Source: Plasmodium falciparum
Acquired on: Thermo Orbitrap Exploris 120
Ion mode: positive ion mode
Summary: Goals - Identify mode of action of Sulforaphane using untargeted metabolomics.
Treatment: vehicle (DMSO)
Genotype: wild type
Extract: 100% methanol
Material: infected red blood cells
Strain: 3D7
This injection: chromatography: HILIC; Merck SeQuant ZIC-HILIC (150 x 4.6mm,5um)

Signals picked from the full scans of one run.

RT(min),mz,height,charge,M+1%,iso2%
10.88,435.332,2.3e5,-,-,-
10.90,198.089,1.2e6,-,-,-
10.90,340.274,6.3e5,-,-,-
10.90,246.145,3.3e5,-,-,-
10.90,161.092,3.3e5,-,-,-
10.90,383.150,3.3e5,-,-,-
10.90,265.632,2.5e5,-,-,-
10.92,637.158,1.3e6,-,-,-
10.92,595.177,1.0e6,1,27,-
10.92,922.259,5.9e5,-,-,-
10.92,641.318,4.7e5,-,-,-
10.92,243.170,2.8e5,-,-,-
10.92,333.177,2.6e5,-,-,-
10.92,190.071,2.5e5,-,-,-
10.92,291.065,2.5e5,-,-,-
10.92,573.252,2.3e5,-,-,-
10.93,229.182,3.1e5,-,-,-
10.93,348.773,2.9e5,-,-,-
10.93,433.310,2.4e5,-,-,-
10.93,216.621,2.4e5,-,-,-
10.95,227.183,3.9e5,-,-,-
10.95,340.249,3.4e5,-,-,-
10.95,228.173,3.2e5,-,-,-
10.96,343.153,2.1e6,1,10,-
10.96,252.108,5.6e5,-,-,-
10.96,212.089,5.3e5,-,-,-
10.96,760.646,5.2e5,-,-,-
10.96,213.095,4.8e5,-,-,-
10.96,619.354,3.6e5,-,-,-
10.96,405.198,2.7e5,-,-,-
10.98,263.087,1.9e6,1,13,-
10.98,74.096,1.7e6,-,-,-
10.98,86.060,1.5e6,-,-,-
10.98,725.573,9.2e5,-,-,-
10.98,340.246,6.7e5,-,-,-
10.98,308.145,4.5e5,-,-,-
10.98,134.045,4.4e5,-,-,-
10.98,587.280,3.8e5,-,-,-
10.98,370.688,2.9e5,-,-,-
10.99,166.089,2.1e6,1,10,-
